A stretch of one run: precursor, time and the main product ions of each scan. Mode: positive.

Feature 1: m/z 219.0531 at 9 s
mzs = [54.9848,56.9635,71.9480,98.9697,99.9737,116.9790,158.9872,159.0234,159.9909,176.9972,177.0327,203.1327]
intensities = [5,3,3,100,2,3,34,17,1,5,3,2]

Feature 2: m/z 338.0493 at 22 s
mzs = [71.0380,73.0350,88.0635,90.0609,105.0878,124.0367,126.0344,177.0421,179.0395,196.0627,230.0477,232.0433,283.0337,285.0447]
intensities = [19,4,19,4,3,2,2,86,100,2,8,8,3,19]

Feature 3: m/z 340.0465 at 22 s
mzs = [71.0374,73.0349,88.0636,105.0890,176.0639,177.0418,179.0401,181.0372,232.0437,280.0890,285.0477,287.0441,299.0975,323.1639]
intensities = [13,11,23,5,6,35,100,39,9,8,9,17,7,8]

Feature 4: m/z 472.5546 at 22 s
mzs = [135.0013,196.8634,198.8623,200.8561,220.0742,256.8174,256.8257,258.8177,349.1945,354.9024,364.8272,391.3399,455.2412,455.2555]
intensities = [24,34,38,23,40,82,76,100,30,20,41,32,44,46]

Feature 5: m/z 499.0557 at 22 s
mzs = [112.8961,135.0024,186.9961,207.0149,253.0218,268.9961,274.9653,276.8962,276.9591,299.0004,318.7758,322.9327,416.9205,417.0328]
intensities = [33,100,59,47,31,70,31,65,34,44,38,31,45,26]

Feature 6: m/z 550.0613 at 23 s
mzs = [112.8947,186.9948,244.9550,245.9588,260.9264,268.9985,269.9969,385.9131,388.7069,390.7061,409.9478,443.7050,466.9214,467.9251]
intensities = [42,45,94,100,25,43,36,45,28,47,49,21,22,70]

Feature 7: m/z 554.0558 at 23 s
mzs = [112.8933,166.9499,167.0293,186.9966,226.0244,226.1046,246.9482,260.9314,262.9258,269.0016,276.9023,278.8962,299.0139,308.0942]
intensities = [69,37,40,46,32,100,62,84,26,28,35,36,28,23]

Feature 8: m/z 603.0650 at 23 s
mzs = [112.8932,135.0008,244.9480,260.9250,262.9256,292.8726,299.0095,300.9480,378.8369,438.9725,460.8424,462.8340,462.9958,520.9722]
intensities = [36,38,21,55,25,20,100,22,29,34,34,43,22,51]

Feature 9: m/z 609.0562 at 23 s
mzs = [112.8953,136.9389,244.9523,260.9321,268.9933,276.9027,278.8941,280.8998,284.9747,444.8918,448.9731,468.7493,468.9116,526.9087]
intensities = [81,63,87,75,59,71,61,100,81,82,60,73,63,100]

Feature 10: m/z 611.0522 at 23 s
mzs = [112.8959,114.8921,136.9390,268.8341,276.9043,294.8694,296.8575,300.9467,316.9194,332.8930,446.6969,470.7431,512.8792,528.8700]
intensities = [100,72,84,50,68,52,43,58,83,75,62,43,45,58]

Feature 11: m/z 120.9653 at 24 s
mzs = [61.0376,61.0638,67.9880,79.9874]
intensities = [31,95,16,100]

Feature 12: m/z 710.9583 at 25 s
mzs = [136.9392,234.9175,284.9716,292.8752,300.9449,316.9196,334.8920,448.9773,464.9517,514.8737,530.9804,546.9532,612.8489,710.9636]
intensities = [46,38,64,51,64,45,37,46,57,64,38,86,100,94]

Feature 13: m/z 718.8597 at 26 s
mzs = [112.8959,136.9395,218.9433,276.9023,292.8759,300.9469,316.9197,440.9071,456.8815,538.8846,554.8570,562.9261,620.8809,718.8646]
intensities = [13,17,16,31,62,25,30,17,41,55,42,16,25,100]

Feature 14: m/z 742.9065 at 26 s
mzs = [136.9396,218.9423,284.9707,300.9460,316.9196,382.9486,398.9243,464.9524,480.9255,546.9536,562.9275,578.9018,644.9290,742.9085]
intensities = [18,28,11,67,43,15,19,40,55,18,79,44,23,100]

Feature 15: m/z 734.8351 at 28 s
mzs = [136.9404,218.9435,234.9158,276.8991,292.8764,300.9489,316.9213,456.8763,472.8530,480.9257,554.8568,578.9008,636.8548,734.8379]
intensities = [28,24,23,24,67,19,45,31,28,22,46,18,43,100]

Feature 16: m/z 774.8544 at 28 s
mzs = [218.9425,234.9169,300.9451,316.9194,332.8930,398.9225,414.8983,480.9243,496.8994,512.8732,578.9008,594.8744,676.8768,774.8520]
intensities = [27,25,26,90,25,34,24,35,82,19,64,85,42,100]

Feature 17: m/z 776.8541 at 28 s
mzs = [218.9415,234.9169,300.9455,316.9200,318.9180,416.8921,496.8989,498.8961,578.9013,580.8993,596.8725,678.8808,716.8162,776.8488]
intensities = [18,17,16,42,36,16,26,44,18,37,53,31,16,100]

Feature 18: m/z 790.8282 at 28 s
mzs = [136.9394,218.9425,234.9161,300.9436,316.9197,332.8942,398.9228,414.8960,496.8993,512.8750,594.8747,610.8461,692.8496,790.8248]
intensities = [14,22,36,8,81,50,15,41,54,58,69,66,35,100]

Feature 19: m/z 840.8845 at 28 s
mzs = [218.9409,300.9466,316.9193,398.9184,464.9483,480.9227,496.8958,562.9285,578.8992,644.9200,660.9019,676.8784,742.9066,840.8832]
intensities = [14,32,35,14,24,43,19,46,34,12,41,16,28,100]

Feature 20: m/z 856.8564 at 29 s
mzs = [218.9422,300.9459,316.9191,332.8917,398.9229,480.9253,496.8987,562.9295,578.8988,594.8792,660.9028,676.8787,758.8824,856.8561]
intensities = [12,19,37,10,14,31,32,12,51,17,18,23,34,100]

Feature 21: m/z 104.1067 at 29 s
mzs = [56.0515,58.0676,58.0892,59.0759,60.0826,104.1088]
intensities = [1,26,1,2,35,100]

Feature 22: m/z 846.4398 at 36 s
mzs = [119.0851,135.0799,281.1376,295.1176,397.2001,415.2088,432.2352,846.4365]
intensities = [14,4,9,2,2,100,40,16]

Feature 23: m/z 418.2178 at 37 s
mzs = [105.0648,119.0845,120.0874,121.0906,122.0948,135.0813,136.0833,267.1189,383.3163,387.1848,401.1879,401.2007,401.2200,418.2213]
intensities = [3,55,58,19,4,3,4,8,3,11,6,4,12,100]

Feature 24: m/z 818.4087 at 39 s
mzs = [105.0700,119.0848,135.0794,267.1217,281.1359,295.1152,387.1798,397.1971,404.2043,415.2101,432.2365,818.4048]
intensities = [1,13,3,2,6,2,28,2,16,100,54,27]

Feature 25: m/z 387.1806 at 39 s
mzs = [77.0403,105.0695,119.0483,121.0648,129.0553,147.0641,175.0136,227.0460,231.0775,267.1191,275.0659,281.1028,331.1301,387.1847]
intensities = [2,61,3,8,2,3,23,2,5,6,5,3,51,100]

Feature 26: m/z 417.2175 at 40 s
mzs = [91.0564,92.0596,117.0667,118.0707,119.0844,120.0881,121.0911,133.0642,135.0791,136.0819,137.0848,283.1415,297.1201,417.2159]
intensities = [2,1,2,2,84,57,14,3,6,5,2,2,2,100]

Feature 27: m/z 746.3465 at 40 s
mzs = [119.0847,135.0794,281.1369,295.1165,332.1454,397.1989,415.2100,432.2360,746.3506]
intensities = [15,4,6,1,1,2,100,51,4]

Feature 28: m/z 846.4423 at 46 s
mzs = [119.0851,135.0797,281.1371,295.1162,397.1991,415.2082,432.2352,846.4371]
intensities = [12,3,7,2,2,100,31,11]

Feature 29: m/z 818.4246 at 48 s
mzs = [119.0849,135.0788,267.1231,281.1368,331.1289,387.1891,404.2150,415.2103,432.2371,801.3755,818.4180]
intensities = [6,2,1,4,11,100,29,56,23,1,25]

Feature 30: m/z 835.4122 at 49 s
mzs = [287.1447,420.2117,421.2175,437.1924,439.2282,453.1623,835.4189]
intensities = [3,2,100,11,2,1,41]

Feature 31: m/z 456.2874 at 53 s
mzs = [59.0620,60.0643,60.0784,88.1121,156.1361,344.9357,357.3150,403.3163,421.3344,439.2148,439.3252,439.3395,454.7401]
intensities = [40,4,4,100,4,5,3,5,10,3,5,14,5]

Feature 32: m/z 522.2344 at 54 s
mzs = [260.9914,337.0234,393.0857,449.1482,466.1764,505.2129,522.2367]
intensities = [6,11,42,100,2,8,13]

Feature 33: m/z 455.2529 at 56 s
mzs = [59.0617,438.3456,455.2520]
intensities = [34,2,100]

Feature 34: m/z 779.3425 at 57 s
mzs = [365.1343,381.1103,437.1432,437.1919,453.1758,779.3420]
intensities = [72,1,2,100,2,22]

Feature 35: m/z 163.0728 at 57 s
mzs = [50.0189,51.0248,77.0393,102.9722,105.0337,145.0614,163.0752]
intensities = [2,10,55,3,100,2,76]

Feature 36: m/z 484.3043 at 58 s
mzs = [88.1120,283.1746,327.1923,371.3336,389.3367,403.3528,413.3397,421.3278,425.1183,431.3513,449.3558,467.2960,467.3664,484.3039]
intensities = [57,2,4,2,2,2,7,2,2,7,4,2,7,100]

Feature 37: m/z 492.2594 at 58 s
mzs = [59.0612,88.1131,147.1152,251.0471,307.1016,363.1717,365.1357,385.8005,419.2277,433.1657,475.2237,475.2514,475.2927,492.2569]
intensities = [7,35,2,10,17,34,2,2,16,3,8,4,39,100]

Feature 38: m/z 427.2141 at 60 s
mzs = [59.0620,59.0808,119.0840,121.1000,135.1138,262.9789,293.1403,337.8707]
intensities = [100,22,34,13,7,19,5,5]

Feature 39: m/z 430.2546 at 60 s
mzs = [59.0607,88.1122,115.0752,119.0839,133.0659,135.0788,251.1225,279.1282,313.1438,395.1884,395.2755,413.1946,413.2387,430.2566]
intensities = [3,100,3,3,17,3,4,7,2,2,2,22,3,64]

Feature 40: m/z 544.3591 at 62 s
mzs = [88.1124,232.2559,261.1123,355.2839,422.1266,438.1943,471.1191,484.1184,488.0935,511.1324,526.8810,527.1353,527.1745,544.3631]
intensities = [30,1,1,3,2,3,2,9,3,1,2,1,5,100]

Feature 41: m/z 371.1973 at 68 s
mzs = [59.0624,157.1007,159.1119,195.0915,231.0727,261.0894,262.0846,268.2664,310.8986,315.1341,354.0931,354.2073,355.0685,371.1923]
intensities = [100,3,5,3,2,6,5,12,4,17,4,7,4,70]

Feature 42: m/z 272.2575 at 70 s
mzs = [56.0502,57.0699,58.0683,77.0382,91.0559,100.0766,121.0938,149.1342,152.9832,163.1453,237.1884,254.2453,255.2286,272.2567]
intensities = [1,1,1,1,7,20,2,2,13,1,2,9,20,100]

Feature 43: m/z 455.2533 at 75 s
mzs = [59.0622,115.0558,119.0852,133.0685,177.1108,187.0897,228.1980,284.1788,337.2098,350.8782,395.2881,414.2654,455.2488]
intensities = [83,2,35,4,2,2,7,8,3,11,4,4,100]

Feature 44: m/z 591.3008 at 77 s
mzs = [59.0625,176.0046,292.2360,393.0638,393.0850,416.2195,449.1362,449.1555,529.0858,574.2173,574.2421,574.3896,574.4070,591.3019]
intensities = [9,3,3,4,12,4,6,9,3,4,7,5,8,100]

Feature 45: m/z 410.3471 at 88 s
mzs = [59.0666,71.0868,89.0617,133.0847,149.0174,151.0273,239.1485,243.2345,339.2254,350.1723,375.2887,393.3226,395.2964,410.3441]
intensities = [5,5,23,24,5,5,76,9,7,15,5,93,15,100]

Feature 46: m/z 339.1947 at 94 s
mzs = [98.9761,105.0707,133.0643,158.9962,159.0343,177.0082,180.9783,189.1267,219.0161,219.0494,256.9615,278.9582,279.0770,279.1237]
intensities = [10,4,48,19,2,2,3,100,10,4,10,4,2,2]

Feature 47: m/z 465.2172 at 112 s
mzs = [119.0863,131.0830,145.1093,149.0461,167.0632,197.0722,220.1242,223.1488,235.1481,237.1626,281.1123,299.1191,313.1286,331.1496]
intensities = [11,8,6,8,9,15,37,14,100,34,8,19,7,56]

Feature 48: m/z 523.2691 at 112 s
mzs = [59.0622,59.0836,60.0804,104.0998,104.1106,125.0006,184.0725,185.0739,359.1821,419.1834,505.3397,523.2672]
intensities = [31,2,2,4,2,4,46,12,15,19,24,100]

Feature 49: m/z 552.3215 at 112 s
mzs = [88.1112,119.0779,235.1445,237.1660,297.1277,492.1579,552.3181]
intensities = [51,3,10,4,3,4,100]

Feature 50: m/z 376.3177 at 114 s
mzs = [81.0703,88.1137,98.9718,137.1334,256.9619,267.2669,285.2706,316.0070,341.3035,359.2957,359.3200,376.3157]
intensities = [1,2,1,1,22,3,3,5,15,2,13,100]

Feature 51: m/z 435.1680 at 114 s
mzs = [117.0100,135.0228,147.0210,159.0138,165.0318,183.0424,216.9490,229.0012,256.9565,268.8688,290.9068,294.8741,435.1646]
intensities = [21,5,12,5,12,16,8,45,6,6,2,5,100]

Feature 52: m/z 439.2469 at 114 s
mzs = [107.0832,119.0831,129.0558,133.0659,133.0987,135.0805,207.1029,214.9520,256.9614,263.1250,319.1917,337.2049,379.2167,439.2419]
intensities = [7,5,6,7,5,10,10,15,4,7,100,15,18,85]

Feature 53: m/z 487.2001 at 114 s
mzs = [120.0840,219.0546,320.9199,353.1209,353.1350,383.1836,487.1944]
intensities = [1,17,1,4,3,6,100]

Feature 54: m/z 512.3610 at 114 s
mzs = [89.0622,124.9984,133.0852,177.1100,184.0708,185.0749,186.0761,239.1529,327.1997,477.3967,494.3578,495.3953,510.7305,512.3609]
intensities = [3,2,5,2,38,20,16,3,21,4,3,13,3,100]

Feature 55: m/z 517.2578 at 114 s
mzs = [119.0848,343.1862,356.2717,356.2890,456.9507,458.2897,500.2992]
intensities = [100,9,9,19,21,11,16]

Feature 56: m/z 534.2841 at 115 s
mzs = [105.0681,119.0844,135.0863,159.1180,243.0936,256.9689,263.1259,307.1115,383.1832,397.1722,397.1974,475.2729,517.2567,534.2819]
intensities = [4,37,2,3,3,2,10,3,3,4,6,5,100,31]

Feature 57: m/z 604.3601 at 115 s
mzs = [88.1131,119.0885,587.3065,587.3373,604.3658]
intensities = [43,3,12,5,100]

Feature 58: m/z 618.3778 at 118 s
mzs = [88.1130,102.1280,169.1238,321.0205,377.0974,433.1488,471.1931,500.1409,531.2714,559.1647,559.1735,601.2552,616.3958,618.3757]
intensities = [22,4,2,1,1,4,1,1,1,5,4,1,2,100]

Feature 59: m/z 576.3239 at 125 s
mzs = [88.1130,119.0852,133.0641,135.0793,235.1456,247.1303,263.1253,307.1174,397.2020,411.1750,457.2970,516.3665,531.2730,576.3234]
intensities = [20,19,4,1,1,1,6,2,5,3,1,1,36,100]

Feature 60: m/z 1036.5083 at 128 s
mzs = [119.0848,133.0642,263.1266,307.1164,397.1985,411.1785,531.2708,547.2667,548.2971,1036.5007]
intensities = [4,1,2,2,6,3,100,1,45,28]

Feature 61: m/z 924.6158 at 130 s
mzs = [133.0863,177.1104,195.1227,377.3250,394.2950,394.3515,510.3515,531.2753,548.2910,668.2619,924.6183]
intensities = [2,1,30,52,1,100,3,6,1,1,11]

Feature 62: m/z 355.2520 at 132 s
mzs = [295.1938,296.1960,313.2046]
intensities = [100,2,25]

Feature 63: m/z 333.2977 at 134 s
mzs = [89.0586,149.0553,151.0932,315.1147,316.1252,316.1403]
intensities = [14,9,83,27,27,100]

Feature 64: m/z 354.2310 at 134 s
mzs = [83.0443,295.1942,313.1935,313.2110,319.1525,319.2939,337.3013,354.2307]
intensities = [1,100,4,13,7,13,9,48]

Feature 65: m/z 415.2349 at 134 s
mzs = [98.9777,119.0860,295.1934,296.1971,313.2047,331.2212,355.2148,355.2574,373.2193]
intensities = [2,3,100,2,27,1,26,2,7]

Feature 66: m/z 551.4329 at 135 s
mzs = [119.0851,120.0897,133.0646,238.1653,295.1940,309.1249,310.1343,313.2039,400.2142,413.1898,414.1876,534.2461,534.2848,551.4338]
intensities = [33,19,5,6,67,5,9,21,10,5,7,10,100,61]

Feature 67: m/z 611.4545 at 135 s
mzs = [279.2291,295.1940,296.1972,313.2041,355.2203,373.2264,510.3624,549.2994,551.4301,569.4459,576.4737,594.4663,594.4966,611.4579]
intensities = [2,100,2,24,15,4,3,2,90,7,3,2,2,18]

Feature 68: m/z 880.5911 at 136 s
mzs = [119.0845,133.0642,151.0962,235.1446,263.1288,307.1170,333.3028,350.3257,397.1988,411.1781,531.2723,548.2994,880.5962]
intensities = [6,2,5,1,3,3,4,9,5,4,100,44,18]

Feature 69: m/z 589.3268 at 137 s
mzs = [59.0624,531.2737,587.4466,589.3246]
intensities = [14,1,1,100]

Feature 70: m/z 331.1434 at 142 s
mzs = [91.0545,92.0575,149.0230,150.0259,206.0899,220.1227,235.1475,236.1189,237.1600,251.1412,281.1128,314.1453,314.2769,331.1454]
intensities = [18,15,24,20,12,63,65,15,13,8,12,32,9,100]

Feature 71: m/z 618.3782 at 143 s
mzs = [88.1125,263.1271,321.2099,337.2320,338.2407,339.2473,391.2891,499.1635,531.2701,559.1650,577.4450,595.4608,616.4122,618.3753]
intensities = [26,1,2,1,1,1,1,1,2,2,2,1,1,100]

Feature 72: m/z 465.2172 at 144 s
mzs = [119.0832,197.0742,220.1238,223.1484,225.0681,235.1472,237.1641,251.1414,281.1115,299.1199,313.1348,331.1443,361.2011,465.2175]
intensities = [5,6,37,18,6,100,19,5,6,6,7,78,15,16]

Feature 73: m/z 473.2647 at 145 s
mzs = [59.0620,157.0162,295.1924,301.1428,313.2118,353.2011,353.2336,354.2340,355.2225,371.2466,413.2176,413.2636,414.2702,473.2624]
intensities = [26,3,13,2,3,2,2,3,2,3,2,34,11,100]

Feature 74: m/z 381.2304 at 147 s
mzs = [172.9404,214.9559,260.9578,320.2061,321.2113,322.2132,339.2179,381.2264]
intensities = [9,5,8,4,100,3,17,26]

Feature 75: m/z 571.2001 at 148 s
mzs = [59.0620,91.0547,240.0842,272.0576,364.1078,413.2542,446.0119,509.1641,513.1415,513.1592,571.2023]
intensities = [35,7,18,2,1,1,1,1,4,1,100]

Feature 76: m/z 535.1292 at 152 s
mzs = [65.0438,91.0547,240.0827,256.9577,256.9709,386.1029,414.9357,414.9529,535.1273]
intensities = [1,23,9,2,1,12,1,4,100]

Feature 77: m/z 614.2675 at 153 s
mzs = [91.0559,102.1278,240.0887,241.0884,554.2128,554.2568,555.1751,561.4647,579.5040,597.3379,597.4146,597.4887]
intensities = [36,100,58,13,29,88,20,20,60,31,20,31]

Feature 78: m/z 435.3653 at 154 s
mzs = [83.0890,88.1151,89.0603,133.0891,239.1431,256.9668,292.8708,374.9939,400.3491,417.3322]
intensities = [18,9,19,46,100,32,34,58,40,61]

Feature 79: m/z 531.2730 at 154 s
mzs = [111.0439,119.0856,133.0641,135.0800,235.1459,237.1622,243.1021,263.1264,279.1235,307.1144,397.2005,411.1793,529.5912,531.2734]
intensities = [1,56,11,2,3,2,2,8,2,3,11,8,1,100]

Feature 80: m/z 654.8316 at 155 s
mzs = [337.0238,393.0872,469.1174,525.1796,526.1845,581.2403,582.2452,637.3021,638.3082,654.8351]
intensities = [8,7,4,21,3,65,12,100,37,1]

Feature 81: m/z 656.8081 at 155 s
mzs = [337.0219,393.0854,525.1780,526.1805,527.1884,581.2388,582.2471,583.2484,637.3040,638.3098,639.3102,640.3176,654.3350,656.8093]
intensities = [3,3,4,4,8,24,11,41,52,4,100,6,7,15]

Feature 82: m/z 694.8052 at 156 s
mzs = [59.0630,393.0781,525.1851,579.5294,581.2228,581.2451,581.2635,637.3063,656.2783,658.2568,665.2802,684.0861,686.2941,694.8019]
intensities = [28,5,15,58,17,19,8,100,46,8,9,8,49,94]

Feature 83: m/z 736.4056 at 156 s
mzs = [83.0813,83.0870,100.1123,676.2203,706.2544,714.2510,714.7414,733.9403,736.4072]
intensities = [1,1,10,1,3,2,1,1,100]

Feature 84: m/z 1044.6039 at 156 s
mzs = [149.0240,195.1215,391.2828,391.3413,408.3680,525.1825,581.2416,637.3033,654.3305,974.9359,975.4381,1044.6055]
intensities = [2,3,7,5,12,1,10,100,37,3,1,20]

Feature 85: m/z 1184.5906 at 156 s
mzs = [119.0856,133.0649,263.1288,307.1160,397.2009,411.1768,531.2728,548.2984,637.3059,654.3259,1184.5989]
intensities = [4,1,2,2,5,3,100,13,5,1,32]

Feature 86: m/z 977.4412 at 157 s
mzs = [637.2962,638.3022,639.3112,640.3127,659.2849,660.2900,661.2944,977.4374]
intensities = [1,2,1,1,100,5,1,98]

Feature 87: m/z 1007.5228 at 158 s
mzs = [88.1122,354.3357,369.2955,370.2993,581.2405,637.3042,638.3120,654.3288,659.2778,724.4055,945.5119,947.5123,990.6189,1007.5230]
intensities = [6,5,8,8,12,100,6,22,5,70,3,9,3,17]

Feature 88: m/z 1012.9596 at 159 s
mzs = [376.3161,581.2381,637.3004,638.3124,654.3249,656.2820,659.2784,735.2470,735.2728,893.2574,953.2747,974.4286,974.9277,1012.9493]
intensities = [23,3,15,2,4,2,2,2,2,4,2,100,15,30]

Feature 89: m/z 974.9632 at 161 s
mzs = [581.2408,582.2426,637.3030,638.3074,639.3095,640.3120,641.3143,654.3297,655.3312,656.3363,659.2852,660.2874,966.4470,974.9594]
intensities = [14,2,100,15,11,6,2,18,4,3,68,3,5,85]

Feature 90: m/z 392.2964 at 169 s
mzs = [57.0714,71.0867,113.1326,121.0283,149.0230,150.0262,167.0331,168.0367,262.1517,271.9394,279.1577,280.1621]
intensities = [2,3,2,2,100,51,13,6,2,1,3,7]

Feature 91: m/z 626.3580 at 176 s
mzs = [88.1124,268.2976,283.2573,406.3096,433.3915,504.2691,516.2765,566.3682,609.2699,609.3919,609.4409,626.3577]
intensities = [24,2,1,1,1,1,4,1,1,2,1,100]

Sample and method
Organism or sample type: Homo sapiens
Run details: clinical group: control; material: subretinal fluid
Data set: Metabolomics Workbench ST000669 - GNPS - Characterization of Retinal Exudates in Coats Disease - lipid profile
MassIVE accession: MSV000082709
